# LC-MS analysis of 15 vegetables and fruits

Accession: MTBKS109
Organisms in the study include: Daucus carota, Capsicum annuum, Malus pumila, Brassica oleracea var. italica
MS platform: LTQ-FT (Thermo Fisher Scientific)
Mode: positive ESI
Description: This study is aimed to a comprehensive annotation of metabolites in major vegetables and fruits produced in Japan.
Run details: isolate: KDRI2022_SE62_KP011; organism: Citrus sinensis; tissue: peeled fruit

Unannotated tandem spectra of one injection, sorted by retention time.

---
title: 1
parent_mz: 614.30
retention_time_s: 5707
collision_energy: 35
mz_array: [597.18, 596.44, 595.55, 572.31, 333.33, 582.69, 501.50, 561.25, 477.51, 307.20, 323.23, 341.47, 567.44, 519.08, 401.26, 309.21, 565.20, 424.59, 282.78, 351.29, 395.42, 176.91, 614.40, 551.64, 475.50, 352.33, 591.82, 578.63, 268.73, 305.15, 403.97, 206.78, 547.16, 521.18, 368.52, 398.19]
intensity_array: [100, 46, 45, 33, 22, 17, 14, 14, 14, 12, 12, 12, 12, 12, 12, 11, 11, 11, 10, 10, 10, 10, 9, 9, 9, 9, 9, 9, 9, 8, 8, 8, 8, 8, 8, 8]

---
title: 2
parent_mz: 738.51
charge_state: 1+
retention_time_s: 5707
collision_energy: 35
mz_array: [597.47, 720.46]
intensity_array: [100, 4]

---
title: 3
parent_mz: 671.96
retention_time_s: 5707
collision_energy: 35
mz_array: [653.33, 635.36, 655.33, 417.24, 485.59, 611.44, 551.49, 265.24, 419.13, 625.27, 621.19, 342.20, 425.31, 637.02, 333.43, 501.07, 462.20, 515.20, 381.10, 375.49, 237.10, 622.52, 319.39, 565.29, 498.32, 460.98, 423.39, 597.48, 492.29, 636.27, 403.33, 615.62, 484.46, 351.11, 663.68, 295.28]
intensity_array: [100, 27, 15, 14, 10, 10, 9, 9, 8, 8, 7, 7, 7, 7, 7, 7, 7, 7, 7, 6, 6, 6, 6, 6, 6, 5, 5, 5, 5, 5, 5, 5, 5, 4, 4, 4]

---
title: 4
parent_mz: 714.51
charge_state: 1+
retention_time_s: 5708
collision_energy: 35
mz_array: [573.49, 574.50]
intensity_array: [100, 55]

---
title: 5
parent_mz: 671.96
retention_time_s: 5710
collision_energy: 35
mz_array: [653.44, 625.48, 626.35, 613.54, 265.17, 623.04, 523.46, 655.40, 636.20, 583.99, 515.69, 320.06, 365.29, 413.53, 597.49, 417.28, 628.75, 654.49, 577.59, 448.95, 455.31, 598.24, 537.49, 355.24, 637.52, 358.47, 555.56, 567.45, 319.15, 573.39, 383.19, 487.41, 508.23, 251.11, 267.14, 335.58]
intensity_array: [100, 32, 17, 15, 14, 11, 11, 11, 10, 8, 8, 7, 7, 7, 7, 7, 7, 7, 6, 6, 6, 6, 6, 6, 5, 5, 5, 5, 5, 5, 4, 4, 4, 4, 4, 4]

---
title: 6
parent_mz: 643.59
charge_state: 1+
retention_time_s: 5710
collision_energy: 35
mz_array: [626.18, 336.50, 335.47, 627.05, 523.38, 599.29, 409.39, 308.15, 472.47, 569.47, 603.08, 608.95, 596.63, 456.48, 339.36, 576.91, 372.42, 547.90, 337.50, 627.75, 370.99, 212.95, 483.28, 471.08, 447.59, 327.11, 397.12, 453.18, 527.57, 600.04, 367.42, 352.26, 395.49, 591.28, 584.35, 374.56]
intensity_array: [100, 61, 47, 29, 25, 22, 19, 17, 16, 14, 14, 13, 13, 13, 12, 12, 12, 11, 10, 10, 10, 9, 9, 8, 7, 7, 7, 6, 6, 6, 6, 6, 6, 6, 6, 6]

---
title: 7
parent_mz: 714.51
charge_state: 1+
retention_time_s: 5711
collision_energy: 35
mz_array: [573.48, 574.47, 696.85, 697.65]
intensity_array: [100, 68, 3, 3]

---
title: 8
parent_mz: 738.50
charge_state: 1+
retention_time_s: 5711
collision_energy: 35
mz_array: [597.48]
intensity_array: [100]

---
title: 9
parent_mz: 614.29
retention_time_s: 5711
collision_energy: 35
mz_array: [597.32, 596.41, 307.45, 595.39, 442.53, 578.44, 573.11, 558.56, 283.11, 572.36, 556.00, 522.87, 333.42, 519.58, 539.37, 413.31, 540.36, 305.38, 557.40, 547.54, 414.95, 306.13, 429.48, 393.88, 504.13, 501.26, 565.15, 175.28, 366.49, 554.24, 351.29, 352.32, 368.20, 518.14, 217.03, 415.69]
intensity_array: [100, 48, 43, 37, 31, 27, 20, 18, 18, 17, 17, 16, 16, 16, 15, 15, 14, 14, 13, 13, 13, 12, 11, 11, 11, 11, 11, 10, 10, 10, 10, 9, 9, 9, 8, 8]

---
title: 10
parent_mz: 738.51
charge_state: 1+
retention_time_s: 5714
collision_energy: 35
mz_array: [597.47, 719.86]
intensity_array: [100, 3]

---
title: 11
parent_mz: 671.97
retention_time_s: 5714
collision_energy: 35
mz_array: [653.52, 654.41, 655.31, 265.20, 625.43, 636.33, 295.17, 511.41, 417.20, 210.89, 541.13, 407.14, 529.41, 363.35, 599.27, 419.33, 294.35, 443.07, 325.45, 604.55, 395.57, 597.65, 327.01, 610.92, 307.19, 635.53, 497.36, 611.62, 580.33, 344.25, 397.22, 434.58]
intensity_array: [100, 26, 14, 11, 10, 9, 8, 8, 7, 7, 6, 6, 6, 5, 5, 5, 5, 5, 5, 4, 4, 4, 4, 4, 4, 4, 4, 4, 4, 4, 3, 3]

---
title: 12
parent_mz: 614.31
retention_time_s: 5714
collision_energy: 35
mz_array: [597.32, 596.45, 595.49, 551.32, 415.14, 307.28, 567.41, 547.22, 565.46, 564.12, 454.48, 463.25, 529.69, 578.91, 334.44, 534.91, 465.56, 569.79, 561.06, 498.24, 558.45, 352.35, 217.09, 429.16, 568.57, 232.84, 442.56, 560.26, 583.00, 409.37, 305.46, 350.99, 555.46, 223.10, 525.65, 240.11]
intensity_array: [100, 78, 50, 41, 38, 33, 25, 25, 21, 21, 20, 19, 19, 17, 17, 17, 16, 14, 14, 13, 13, 13, 12, 12, 12, 11, 11, 10, 10, 10, 9, 9, 9, 9, 9, 9]

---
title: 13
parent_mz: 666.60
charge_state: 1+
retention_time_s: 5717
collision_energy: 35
mz_array: [649.58, 621.35, 579.48, 593.50, 431.46, 387.17, 635.35, 631.29, 389.47, 607.52, 311.24, 381.25, 415.51, 409.39, 437.38, 643.62, 623.38, 361.18, 307.39, 439.47, 535.51, 367.20, 547.40, 363.26, 325.11, 576.30, 541.25, 287.33, 390.34, 573.84, 321.23, 548.61, 624.11, 429.06, 603.23, 355.29]
intensity_array: [100, 40, 23, 20, 20, 19, 18, 18, 15, 15, 14, 13, 13, 13, 12, 12, 12, 11, 11, 11, 10, 10, 9, 9, 9, 9, 9, 9, 9, 9, 9, 8, 8, 8, 8, 8]

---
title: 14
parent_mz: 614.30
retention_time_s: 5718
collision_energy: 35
mz_array: [597.27, 596.47, 307.40, 578.11, 329.48, 569.72, 559.07, 567.36, 591.19, 481.35, 367.18, 595.50, 525.74, 396.20, 470.35, 288.21, 415.38, 583.17, 581.62, 291.15, 466.28, 604.79, 227.14, 413.11, 311.04, 334.16, 200.38, 398.11, 516.18, 509.61, 538.24, 473.55, 477.39, 553.38, 355.24, 245.18]
intensity_array: [100, 92, 51, 39, 34, 26, 25, 25, 24, 23, 22, 22, 21, 19, 18, 17, 17, 17, 17, 17, 16, 16, 15, 15, 15, 14, 14, 14, 14, 13, 13, 13, 13, 13, 13, 13]

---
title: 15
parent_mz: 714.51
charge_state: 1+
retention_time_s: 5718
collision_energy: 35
mz_array: [573.50, 574.59]
intensity_array: [100, 66]

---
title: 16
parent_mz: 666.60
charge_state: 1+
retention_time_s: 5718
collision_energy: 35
mz_array: [650.29, 622.65, 651.39, 283.47, 611.38, 619.38, 311.38, 550.44, 496.43, 615.27, 333.33, 478.09, 323.25, 319.28, 616.18, 608.44, 588.01, 454.53, 330.16, 389.47, 267.07, 446.47, 279.13, 518.19, 639.47, 393.24, 471.21, 632.56, 253.28, 545.41, 547.09, 330.83, 301.96, 417.28, 259.23, 278.20]
intensity_array: [100, 35, 28, 20, 19, 18, 16, 15, 14, 13, 12, 12, 12, 11, 11, 11, 10, 10, 10, 10, 10, 10, 9, 9, 9, 9, 9, 9, 8, 8, 8, 8, 8, 8, 8, 8]

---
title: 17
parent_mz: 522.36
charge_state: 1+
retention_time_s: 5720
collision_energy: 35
mz_array: [504.44, 184.00]
intensity_array: [100, 32]

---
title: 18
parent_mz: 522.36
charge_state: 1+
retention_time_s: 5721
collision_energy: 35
mz_array: [505.44, 184.01, 504.47, 184.98, 393.11]
intensity_array: [100, 32, 24, 7, 4]

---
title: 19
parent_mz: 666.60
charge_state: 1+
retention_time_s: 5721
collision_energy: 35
mz_array: [649.50, 593.48, 607.46, 335.27, 565.36, 549.29, 631.32, 311.19, 323.14, 385.49, 650.63, 581.02, 621.09, 626.64, 475.15, 659.05, 440.17, 639.40, 625.42, 337.40, 535.16, 571.60, 603.61, 405.41, 417.33, 401.00, 511.19, 419.66, 270.99, 371.12, 287.18, 389.26, 395.41, 591.65, 425.05, 623.45]
intensity_array: [100, 32, 29, 27, 19, 19, 18, 18, 16, 16, 16, 15, 15, 15, 15, 13, 13, 13, 12, 12, 11, 11, 11, 10, 10, 10, 9, 9, 8, 8, 8, 8, 8, 8, 8, 7]

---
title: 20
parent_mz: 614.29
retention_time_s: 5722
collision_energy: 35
mz_array: [597.33, 596.24, 333.32, 595.44, 387.46, 521.44, 567.80, 509.57, 437.35, 525.84, 547.35, 553.06, 292.69, 533.48, 475.14, 565.45, 411.12, 283.28, 461.50, 555.25, 586.71, 489.40, 582.29, 334.26, 572.06, 573.13, 205.22, 301.09, 494.32, 311.17, 307.33, 382.41, 522.22, 578.43, 305.14, 415.02]
intensity_array: [100, 98, 46, 37, 33, 30, 27, 27, 26, 25, 24, 24, 23, 22, 22, 22, 19, 19, 17, 17, 17, 17, 17, 17, 16, 16, 15, 15, 15, 15, 14, 14, 14, 14, 14, 13]

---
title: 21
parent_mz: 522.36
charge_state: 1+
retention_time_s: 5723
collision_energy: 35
mz_array: [504.41, 183.99]
intensity_array: [100, 32]

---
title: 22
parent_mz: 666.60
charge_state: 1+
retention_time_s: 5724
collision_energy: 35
mz_array: [648.40, 620.25, 649.35, 622.47, 610.39, 617.47, 631.04, 546.28, 448.80, 295.25, 576.14, 550.58, 330.33, 406.41, 520.28, 399.35, 440.54, 543.27, 284.21, 287.00, 603.44, 243.15, 364.02, 493.19, 319.30, 608.80, 467.41, 425.11, 219.85, 571.19, 473.35, 312.34, 305.25, 230.98, 538.80, 480.42]
intensity_array: [100, 32, 25, 23, 18, 15, 13, 12, 12, 11, 11, 10, 10, 10, 9, 9, 9, 8, 8, 8, 8, 8, 8, 8, 7, 7, 7, 6, 6, 6, 6, 6, 6, 6, 5, 5]

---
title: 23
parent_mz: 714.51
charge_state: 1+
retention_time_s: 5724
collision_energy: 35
mz_array: [573.57]
intensity_array: [100]

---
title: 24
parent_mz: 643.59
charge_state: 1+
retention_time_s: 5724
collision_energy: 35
mz_array: [335.37, 625.61, 336.43, 569.52, 519.32, 541.52, 308.50, 594.06, 391.08, 585.56, 624.54, 643.64, 313.24, 583.75, 557.34, 346.96, 545.54, 367.43, 453.39, 554.27, 626.66, 539.60, 302.31, 281.35, 495.26, 267.17, 437.07, 196.95, 309.41, 425.49, 340.89, 259.28, 608.29, 291.16, 363.34, 488.34]
intensity_array: [100, 77, 57, 32, 22, 22, 21, 19, 17, 16, 16, 16, 16, 14, 14, 13, 12, 12, 12, 12, 12, 12, 11, 11, 11, 11, 11, 10, 10, 10, 9, 8, 8, 8, 8, 8]

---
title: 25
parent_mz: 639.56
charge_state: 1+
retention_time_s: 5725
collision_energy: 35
mz_array: [621.48, 389.20, 407.21, 371.26, 611.63, 387.26, 406.52, 579.30, 369.19, 519.22, 622.41, 205.14, 477.20, 391.06, 551.46, 581.65, 425.47, 437.19, 191.05, 329.60, 336.61, 593.28, 491.39, 433.43, 215.38, 416.44, 603.16, 553.52, 430.01, 218.97, 453.96, 589.54, 563.44, 487.38, 404.72, 604.03]
intensity_array: [100, 94, 56, 37, 30, 29, 22, 17, 17, 13, 11, 10, 10, 9, 8, 8, 8, 7, 7, 6, 6, 6, 6, 6, 6, 6, 6, 6, 6, 5, 5, 5, 5, 5, 4, 4]

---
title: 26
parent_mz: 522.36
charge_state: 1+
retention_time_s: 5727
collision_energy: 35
mz_array: [504.39, 184.02]
intensity_array: [100, 31]

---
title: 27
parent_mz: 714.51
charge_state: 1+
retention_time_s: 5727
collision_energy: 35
mz_array: [573.49, 695.67]
intensity_array: [100, 3]

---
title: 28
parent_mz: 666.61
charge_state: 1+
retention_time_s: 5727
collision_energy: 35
mz_array: [648.40, 630.19, 606.78, 631.24, 592.17, 610.09, 221.23, 388.27, 595.28, 581.64, 311.36, 390.95, 545.07, 604.44, 386.29, 371.37, 554.44, 570.20, 632.39, 284.60, 256.05, 369.64, 588.78, 283.31, 516.51, 525.94, 459.51, 535.23, 525.23, 408.33, 348.16, 324.46, 578.35, 503.70, 377.05, 336.33]
intensity_array: [100, 22, 21, 21, 17, 17, 15, 15, 14, 13, 12, 12, 11, 10, 10, 10, 9, 9, 9, 9, 8, 8, 8, 8, 8, 8, 8, 8, 8, 8, 8, 8, 7, 7, 7, 7]

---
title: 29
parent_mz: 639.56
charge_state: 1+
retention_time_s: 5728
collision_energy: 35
mz_array: [621.51, 389.28, 406.72, 387.17, 611.56, 371.27, 622.43, 369.44, 620.70, 407.34, 323.34, 373.56, 333.28, 563.17, 593.21, 550.46, 345.13, 219.16, 564.91, 359.14, 596.84, 341.53, 527.53, 603.57, 579.52, 340.74, 215.05, 430.15, 201.09, 379.39, 233.17, 448.79, 265.16, 411.41, 331.28, 419.32]
intensity_array: [100, 95, 51, 34, 31, 25, 21, 21, 15, 15, 15, 14, 11, 10, 10, 9, 9, 9, 8, 7, 7, 7, 7, 7, 7, 6, 6, 6, 6, 6, 5, 5, 5, 5, 5, 5]

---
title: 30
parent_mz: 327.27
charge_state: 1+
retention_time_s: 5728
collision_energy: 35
mz_array: [310.26, 309.38, 250.16, 282.26, 228.09, 292.17, 214.14, 128.98, 249.21]
intensity_array: [100, 13, 6, 6, 5, 5, 4, 4, 3]

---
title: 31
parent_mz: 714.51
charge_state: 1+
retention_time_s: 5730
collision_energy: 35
mz_array: [573.56]
intensity_array: [100]

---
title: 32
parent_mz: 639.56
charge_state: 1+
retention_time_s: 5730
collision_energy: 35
mz_array: [621.46, 389.28, 611.54, 407.00, 369.22, 387.18, 371.35, 477.37, 205.01, 622.54, 344.88, 467.43, 319.18, 249.24, 581.57, 218.99, 351.41, 491.24, 527.41, 525.48, 565.17, 549.92, 449.17, 607.40, 603.34, 404.46, 191.23, 430.32, 388.38, 289.26, 358.75, 269.32, 275.44, 493.17, 604.09, 412.24]
intensity_array: [100, 89, 39, 33, 28, 26, 18, 15, 12, 11, 9, 9, 8, 8, 8, 7, 7, 7, 7, 7, 6, 6, 6, 6, 5, 5, 5, 5, 5, 5, 5, 4, 4, 4, 4, 4]

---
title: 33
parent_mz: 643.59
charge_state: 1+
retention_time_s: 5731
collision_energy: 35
mz_array: [335.42, 625.43, 336.47, 643.61, 607.61, 305.10, 439.33, 341.25, 626.55, 453.30, 569.11, 536.32, 576.11, 391.02, 583.16, 411.13, 433.22, 269.19, 358.96, 579.22, 527.27, 597.66, 511.16, 523.03, 463.52, 556.30, 495.05, 555.48, 570.74, 562.77, 608.21, 403.32, 525.39, 308.46, 533.55, 545.41]
intensity_array: [100, 42, 34, 26, 20, 14, 13, 13, 12, 12, 10, 10, 10, 10, 9, 9, 8, 8, 8, 8, 8, 8, 8, 7, 7, 7, 7, 6, 6, 6, 6, 6, 6, 6, 6, 6]

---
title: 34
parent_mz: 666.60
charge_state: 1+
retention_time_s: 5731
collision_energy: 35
mz_array: [649.45, 621.18, 650.63, 417.26, 631.13, 607.61, 439.53, 605.51, 311.51, 301.23, 577.50, 285.29, 401.25, 509.17, 435.31, 603.06, 307.00, 287.10, 647.31, 519.76, 475.30, 608.96, 433.29, 537.28, 635.40, 588.89, 403.46, 617.97, 455.44, 231.29, 496.61, 623.20, 441.17, 495.23, 582.23, 389.44]
intensity_array: [100, 26, 22, 14, 13, 12, 11, 10, 10, 10, 9, 9, 8, 8, 7, 7, 6, 6, 6, 6, 6, 6, 6, 6, 5, 5, 5, 5, 5, 5, 5, 5, 5, 5, 5, 4]

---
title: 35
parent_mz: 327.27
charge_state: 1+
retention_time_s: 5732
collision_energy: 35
mz_array: [310.16, 282.24, 250.16, 292.21, 214.10, 228.16, 213.09, 227.17]
intensity_array: [100, 6, 5, 5, 4, 4, 3, 3]

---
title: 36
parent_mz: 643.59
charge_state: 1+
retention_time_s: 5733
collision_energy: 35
mz_array: [335.44, 625.63, 308.34, 626.43, 336.57, 607.18, 611.83, 315.97, 381.05, 372.05, 497.56, 624.29, 328.69, 569.46, 419.41, 444.71, 293.27, 439.57, 397.63, 523.12, 595.48, 565.20, 463.41, 199.07, 583.46, 190.93, 624.98, 203.26, 355.15, 493.57, 399.52, 596.61, 273.42, 529.28, 309.36, 365.13]
intensity_array: [100, 60, 14, 13, 10, 9, 9, 9, 9, 8, 8, 8, 7, 7, 7, 6, 6, 6, 6, 6, 6, 5, 5, 5, 5, 5, 5, 5, 5, 4, 4, 4, 4, 4, 4, 4]

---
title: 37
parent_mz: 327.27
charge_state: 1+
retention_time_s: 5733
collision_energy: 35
mz_array: [310.22, 309.42, 292.26, 250.27, 228.12, 249.11, 282.29, 128.94, 214.12]
intensity_array: [100, 15, 7, 6, 5, 5, 5, 4, 4]

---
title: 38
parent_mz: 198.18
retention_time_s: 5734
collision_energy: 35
mz_array: [96.88, 82.94, 121.07, 106.90, 80.87, 94.96, 68.91, 92.88, 113.99, 110.98, 99.80, 180.08, 128.08, 125.02, 71.87, 78.76, 70.85, 66.85, 155.98, 85.94, 163.16, 124.05, 123.12, 108.94, 109.90, 138.34, 85.03, 139.03, 142.01, 180.98, 135.15, 81.94, 154.17, 96.07, 169.65, 126.05]
intensity_array: [100, 87, 62, 60, 60, 51, 48, 46, 38, 38, 32, 28, 28, 26, 24, 21, 19, 19, 18, 18, 14, 12, 10, 10, 9, 9, 9, 8, 8, 7, 7, 6, 6, 5, 5, 5]

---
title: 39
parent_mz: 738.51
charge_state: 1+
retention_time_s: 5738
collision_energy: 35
mz_array: [597.43]
intensity_array: [100]

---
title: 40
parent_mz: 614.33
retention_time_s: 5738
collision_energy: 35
mz_array: [597.28, 596.54, 572.36, 579.48, 307.29, 352.14, 509.50, 389.04, 595.79, 296.10, 429.23, 477.53, 301.10, 578.04, 567.68, 533.08, 361.36, 368.27, 508.66, 595.18, 573.33, 543.30, 269.14, 334.41, 403.68, 308.45, 325.09, 295.26, 497.84, 582.77, 399.21, 277.15, 398.26, 526.27, 338.33, 351.21]
intensity_array: [100, 65, 40, 39, 28, 26, 24, 22, 20, 19, 18, 18, 18, 17, 16, 14, 14, 14, 13, 13, 13, 13, 13, 12, 12, 12, 12, 11, 11, 11, 11, 11, 11, 11, 11, 10]
